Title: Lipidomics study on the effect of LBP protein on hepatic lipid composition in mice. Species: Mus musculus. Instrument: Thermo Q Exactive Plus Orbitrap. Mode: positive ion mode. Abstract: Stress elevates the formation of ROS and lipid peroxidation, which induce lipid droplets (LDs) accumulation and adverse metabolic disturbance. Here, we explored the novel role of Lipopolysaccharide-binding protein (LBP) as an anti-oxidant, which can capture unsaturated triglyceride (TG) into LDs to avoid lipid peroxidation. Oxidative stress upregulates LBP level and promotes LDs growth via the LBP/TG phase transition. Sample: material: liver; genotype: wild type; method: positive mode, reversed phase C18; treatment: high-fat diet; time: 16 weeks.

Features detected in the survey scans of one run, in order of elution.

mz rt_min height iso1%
969.8874 18.17 4.8e5 -
369.3532 18.17 3.3e5 -
283.2643 18.17 2.4e5 -
890.8935 18.17 2.3e5 -
253.2535 18.17 1.4e5 -
265.0044 18.17 1.4e5 -
587.5469 18.17 1.3e5 -
302.3063 18.17 1.3e5 -
261.0670 18.17 1.2e5 -
891.8183 18.17 1.2e5 -
401.3430 18.20 2.4e5 -
288.2543 18.20 1.9e5 -
211.1337 18.20 1.8e5 -
527.4372 18.20 1.1e5 -
371.3173 18.20 1.1e5 -
642.5700 18.20 9.8e4 -
310.0098 18.24 1.3e5 -
296.2593 18.24 1.3e5 -
640.5889 18.24 1.0e5 -
314.2785 18.26 4.4e5 -
311.1273 18.26 1.9e5 -
852.9282 18.26 1.6e5 -
331.2855 18.26 1.5e5 -
825.8245 18.26 1.4e5 -
385.2964 18.26 1.3e5 -
257.2679 18.26 1.1e5 -
210.0804 18.26 1.1e5 -
255.1236 18.26 1.1e5 -
1018.9810 18.29 3.0e5 -
301.5395 18.29 2.2e5 -
369.2648 18.29 2.0e5 -
272.1503 18.29 1.3e5 -
992.9623 18.31 1.8e6 69
519.4108 18.31 2.1e5 -
502.3763 18.31 1.8e5 -
312.2540 18.31 1.7e5 -
202.1082 18.31 1.4e5 -
221.1181 18.31 1.3e5 -
381.3165 18.31 1.2e5 -
294.1247 18.31 9.6e4 -
560.4181 18.31 9.0e4 -
852.6806 18.33 1.8e5 -
253.1442 18.33 1.5e5 -
343.2491 18.33 1.4e5 -
584.4763 18.33 1.3e5 -
415.2130 18.33 1.3e5 -
404.3021 18.33 1.1e5 -
252.2332 18.33 1.1e5 -
292.2279 18.33 9.9e4 -
227.4646 18.33 8.1e4 -
311.1863 18.33 7.8e4 -
650.7210 18.35 2.6e5 -
209.1180 18.35 1.6e5 -
239.1651 18.35 1.5e5 -
225.1129 18.35 1.4e5 -
295.1546 18.35 8.8e4 -
853.8851 18.38 2.2e5 -
397.3115 18.38 1.7e5 -
297.2071 18.38 1.5e5 -
873.7798 18.38 1.2e5 -
355.2492 18.38 9.8e4 -
614.5742 18.40 2.9e5 -
546.4023 18.40 2.2e5 -
469.4060 18.40 2.1e5 -
478.3910 18.40 1.6e5 -
413.2679 18.40 1.4e5 -
307.2276 18.40 1.4e5 -
249.2223 18.40 1.3e5 -
213.1493 18.40 1.3e5 -
385.3379 18.40 1.3e5 -
1008.6602 18.40 1.1e5 -
393.1018 18.40 9.9e4 -
217.1081 18.42 5.7e5 -
1066.9573 18.42 4.4e5 60
846.7575 18.42 2.4e5 -
575.5056 18.42 1.9e5 -
440.4119 18.42 1.2e5 -
300.2177 18.42 1.2e5 -
801.6980 18.44 1.6e6 64
874.7894 18.44 8.9e5 72
827.7137 18.44 6.2e5 -
263.2380 18.44 5.4e5 -
933.8696 18.44 3.1e5 -
932.8676 18.44 2.4e5 -
610.5438 18.44 2.2e5 -
255.1600 18.44 2.1e5 -
329.2698 18.44 1.6e5 -
687.2052 18.44 1.5e5 -
469.3545 18.44 1.2e5 -
270.2437 18.44 1.2e5 -
432.2821 18.44 1.1e5 -
810.7580 18.46 1.3e6 -
235.2067 18.46 4.0e5 -
836.7748 18.46 3.9e5 -
356.3537 18.46 2.3e5 -
758.2249 18.46 1.5e5 -
881.7595 18.49 1.8e6 62
1636.4680 18.49 1.6e6 -
845.7040 18.49 1.6e6 57
206.1962 18.49 1.3e6 -
206.4407 18.49 1.1e6 -
871.7189 18.49 8.9e5 59
1690.5094 18.49 8.9e5 -
212.6938 18.49 8.7e5 -
212.7001 18.49 5.8e5 -
891.8172 18.49 4.5e5 -
903.8216 18.49 4.1e5 -
523.4744 18.49 3.8e5 -
438.3809 18.49 3.6e5 -
587.4734 18.49 3.0e5 -
629.5579 18.49 2.7e5 -
242.1216 18.49 2.2e5 -
536.1676 18.49 1.9e5 -
329.3257 18.49 1.8e5 -
219.2116 18.49 1.8e5 -
253.1807 18.49 1.7e5 -
357.3013 18.49 1.7e5 -
227.2013 18.49 1.6e5 -
896.8596 18.51 1.2e6 -
1638.4733 18.51 9.8e5 -
1659.5412 18.51 8.6e5 83
206.4469 18.51 7.0e5 -
1686.5665 18.51 4.3e5 -
265.2535 18.51 2.5e5 -
391.2858 18.53 8.7e5 -
241.1807 18.53 2.3e5 -
1007.6566 18.53 2.2e5 -
356.2893 18.53 1.9e5 -
225.2222 18.53 1.4e5 -
221.1911 18.53 1.3e5 -
1715.6031 18.55 1.7e6 58
219.7015 18.55 1.6e6 -
1713.5920 18.55 1.6e6 -
605.5534 18.55 1.5e6 45
219.9524 18.55 9.7e5 -
219.7081 18.55 9.1e5 -
899.7494 18.55 8.3e5 -
219.9589 18.55 5.8e5 -
1746.5757 18.55 5.4e5 -
957.8563 18.55 4.4e5 -
1741.6194 18.55 3.1e5 104
664.4611 18.55 2.8e5 -
337.2748 18.55 2.2e5 -
316.2857 18.55 2.2e5 -
209.1544 18.55 2.0e5 -
283.2836 18.55 1.7e5 -
532.4230 18.55 1.5e5 -
399.3484 18.55 1.4e5 -
601.5258 18.55 1.4e5 -
228.1061 18.57 1.4e6 16
892.8368 18.57 1.4e6 -
301.5457 18.57 1.1e6 -
925.7483 18.57 5.4e5 -
281.2486 18.57 4.9e5 -
915.7181 18.57 4.1e5 -
613.5629 18.57 4.0e5 -
638.5751 18.57 3.4e5 -
613.1856 18.57 2.8e5 -
243.1237 18.57 2.5e5 -
231.1237 18.57 2.2e5 -
267.2329 18.57 2.2e5 -
483.3699 18.57 2.0e5 -
245.2274 18.57 1.9e5 -
911.8070 18.59 1.7e6 63
871.7757 18.59 1.2e6 59
1075.0420 18.59 4.5e5 -
237.2223 18.59 3.5e5 -
298.2470 18.59 2.5e5 -
241.2170 18.59 2.5e5 -
278.2207 18.59 1.9e5 -
295.1914 18.59 1.2e5 -
220.4631 18.62 1.2e6 -
1776.6200 18.62 5.2e5 -
984.8855 18.62 4.5e5 73
943.7495 18.62 4.2e5 53
261.2222 18.62 2.7e5 -
570.4598 18.62 2.4e5 -
556.4440 18.62 2.2e5 -
257.1394 18.62 1.9e5 -
330.3016 18.62 1.8e5 -
229.1808 18.62 1.4e5 -
279.1602 18.64 5.9e5 -
223.1702 18.64 2.5e5 -
401.3432 18.64 2.4e5 -
546.4028 18.64 2.1e5 -
227.2015 18.64 1.6e5 -
315.2543 18.64 1.4e5 -
500.3972 18.64 1.2e5 -
213.1495 18.64 9.7e4 -
874.7893 18.66 9.6e5 -
900.8079 18.66 5.9e5 -
902.8191 18.66 4.9e5 -
798.7483 18.66 2.1e5 -
269.1759 18.66 1.6e5 -
223.1339 18.66 1.3e5 -
221.1182 18.66 1.1e5 -
992.9623 18.68 1.3e6 74
978.9468 18.68 1.1e6 58
227.2132 18.68 3.5e5 -
227.4643 18.68 2.2e5 -
227.2200 18.68 2.0e5 -
227.4707 18.68 1.3e5 -
339.2542 18.68 1.3e5 -
228.1969 18.68 1.1e5 -
263.1653 18.68 1.1e5 -
358.2602 18.68 1.0e5 -
1666.5070 18.68 9.6e4 -
246.1710 18.68 7.4e4 -
1130.0913 18.70 2.9e5 -
1664.4987 18.70 1.5e5 -
404.3024 18.70 9.0e4 -
1103.0729 18.73 6.3e5 74
502.3766 18.73 1.5e5 -
572.4910 18.73 1.4e5 -
843.7454 18.73 9.8e4 -
207.1753 18.73 8.4e4 -
852.8821 18.75 1.3e5 -
956.8542 18.75 9.9e4 -
294.1248 18.75 9.6e4 -
295.1546 18.75 8.9e4 -
227.2073 18.75 7.8e4 -
237.1130 18.75 7.7e4 -
1077.0573 18.77 6.6e5 85
852.7272 18.77 1.1e5 -
312.2264 18.77 9.9e4 -
270.2438 18.77 9.4e4 -
980.2828 18.77 7.7e4 -
243.1966 18.77 7.5e4 -
614.4871 18.82 1.7e5 -
220.0403 18.82 7.5e4 -
526.4337 18.84 3.5e5 -
385.3494 18.84 8.0e4 -
530.4437 18.84 7.4e4 -
1131.1045 18.86 3.8e5 92
455.3899 18.86 3.2e5 -
366.1998 18.86 2.2e5 -
303.1304 18.86 2.0e5 -
478.3912 18.86 1.8e5 -
344.2293 18.86 1.4e5 -
226.1812 18.86 1.0e5 -
282.2521 18.86 1.0e5 -
317.1461 18.89 4.9e5 -
469.4069 18.89 2.4e5 -
225.2102 18.89 2.3e5 -
853.7318 18.89 1.7e5 -
299.1865 18.89 8.6e4 -
688.5942 18.89 8.5e4 -
370.2968 18.89 8.5e4 -
455.3386 18.89 8.2e4 -
381.2189 18.89 7.5e4 -
367.2487 18.89 7.3e4 -
276.1970 18.89 7.2e4 -
1105.0890 18.91 5.2e5 72
584.5279 18.91 1.2e5 -
312.2629 18.91 1.0e5 -
223.2067 18.91 8.1e4 -
432.3339 18.91 7.6e4 -
1007.6562 18.93 1.1e5 -
642.5701 18.93 9.3e4 -
418.3183 18.93 7.1e4 -
301.5420 18.95 1.6e5 -
544.4599 18.95 1.0e5 -
654.5704 18.95 8.6e4 -
230.1399 18.95 7.7e4 -
939.9094 18.95 7.6e4 -
571.4635 18.95 7.2e4 -
586.5433 18.97 3.0e5 -
702.5405 18.97 9.3e4 -
296.2596 18.97 9.2e4 -
275.2786 18.97 8.7e4 -
293.1759 18.97 8.0e4 -
441.3742 19.00 1.3e5 -
530.4079 19.00 1.1e5 -
810.7584 19.00 8.3e4 -
273.1707 19.00 7.8e4 -
374.2916 19.00 7.2e4 -
381.3168 19.02 1.2e5 -
469.3547 19.02 1.1e5 -
916.7217 19.02 9.8e4 -
439.2151 19.02 8.0e4 -
1719.5482 19.02 7.8e4 -
456.3931 19.02 7.2e4 -
518.3715 19.02 7.1e4 -
239.2259 19.04 3.7e5 -
452.3967 19.04 1.7e5 -
439.3823 19.04 1.2e5 -
981.2835 19.04 9.5e4 -
252.2334 19.04 9.3e4 -
688.5952 19.07 8.7e4 -
411.3487 19.07 8.3e4 -
360.2758 19.07 7.7e4 -
1055.3031 19.07 7.7e4 -
222.1498 19.07 7.1e4 -
342.1929 19.09 1.2e5 -
216.0691 19.09 8.5e4 -
640.5902 19.09 8.3e4 -
397.2964 19.09 7.9e4 -
261.1327 19.09 7.2e4 -
575.5059 19.11 9.7e4 -
232.0624 19.11 8.8e4 -
380.3386 19.11 8.1e4 -
387.3276 19.11 7.8e4 -
249.1496 19.14 8.5e4 -
310.3116 19.14 8.3e4 -
486.3815 19.14 7.4e4 -
323.2592 19.14 7.3e4 -
642.4978 19.14 7.3e4 -
220.0152 19.16 7.8e4 -
483.4107 19.18 1.0e5 -
247.1702 19.18 8.4e4 -
647.4623 19.18 7.5e4 -
512.4181 19.20 2.1e5 -
301.5454 19.20 1.4e5 -
569.9085 19.20 9.3e4 -
277.1810 19.20 8.8e4 -
258.2075 19.20 7.8e4 -
233.1547 19.20 7.5e4 -
544.4237 19.20 7.5e4 -
214.2539 19.22 1.1e5 -
269.1391 19.22 9.8e4 -
211.1702 19.22 8.3e4 -
854.7347 19.22 7.8e4 -
313.2022 19.22 7.1e4 -
527.4374 19.25 1.2e5 -
446.3497 19.25 9.6e4 -
903.8222 19.25 8.6e4 -
359.3170 19.27 9.0e4 -
276.1970 19.27 8.8e4 -
208.1341 19.27 7.9e4 -
272.2595 19.27 7.8e4 -
900.8061 19.29 9.5e4 -
537.1688 19.29 8.4e4 -
489.4004 19.29 8.1e4 -
239.1499 19.29 7.9e4 -
373.3116 19.29 7.9e4 -
372.3123 19.29 7.6e4 -
942.7383 19.32 9.5e4 -
316.2131 19.32 7.2e4 -
215.1651 19.34 8.7e4 -
404.3025 19.34 8.0e4 -
261.1861 19.34 7.6e4 -
245.1758 19.34 7.4e4 -
256.2362 19.34 7.1e4 -
981.2828 19.36 7.5e4 -
440.4120 19.39 8.5e4 -
872.7235 19.39 7.5e4 -
518.3710 19.39 7.4e4 -
230.1762 19.41 1.0e5 -
462.3447 19.41 8.6e4 -
289.1810 19.41 8.2e4 -
273.2071 19.41 7.7e4 -
213.1859 19.41 7.6e4 -
476.3606 19.43 9.6e4 -
235.1339 19.43 8.3e4 -
415.2134 19.46 9.4e4 -
371.3172 19.46 8.7e4 -
520.3349 19.46 7.5e4 -
852.7090 19.50 1.1e5 -
253.2537 19.50 1.0e5 -
265.1446 19.50 9.6e4 -
854.7350 19.50 7.3e4 -
614.5393 19.52 8.2e4 -
358.2602 19.52 8.2e4 -
311.1864 19.52 8.0e4 -
980.2831 19.52 7.6e4 -
293.1758 19.52 7.1e4 -
764.5779 19.55 7.0e5 60
750.5622 19.55 4.7e5 52
380.2155 19.55 3.4e5 -
237.0841 19.55 2.4e5 -
688.5949 19.55 9.5e4 -
251.2380 19.55 8.6e4 -
227.2074 19.55 8.5e4 -
456.3930 19.55 8.4e4 -
939.9091 19.55 8.0e4 -
523.4751 19.55 7.6e4 -
810.7578 19.55 7.3e4 -
639.5784 19.55 7.3e4 -
644.4987 19.55 7.1e4 -
1722.5705 19.57 7.3e4 -
287.2422 19.59 1.0e5 -
280.0728 19.59 8.9e4 -
243.1966 19.59 7.8e4 -
313.2022 19.59 7.3e4 -
505.3951 19.64 8.4e4 -
981.2842 19.64 8.2e4 -
251.1288 19.64 7.4e4 -
887.6887 19.66 8.4e4 -
1694.5388 19.66 8.2e4 -
432.3342 19.66 8.0e4 -
925.7491 19.71 7.4e4 -
658.5143 19.73 1.4e5 -
301.5424 19.73 1.3e5 -
327.2907 19.73 1.1e5 -
219.1754 19.73 7.6e4 -
427.3073 19.73 7.5e4 -
380.3387 19.73 7.2e4 -
540.4494 19.75 1.7e5 -
915.7184 19.75 1.6e5 51
571.4638 19.75 9.1e4 -
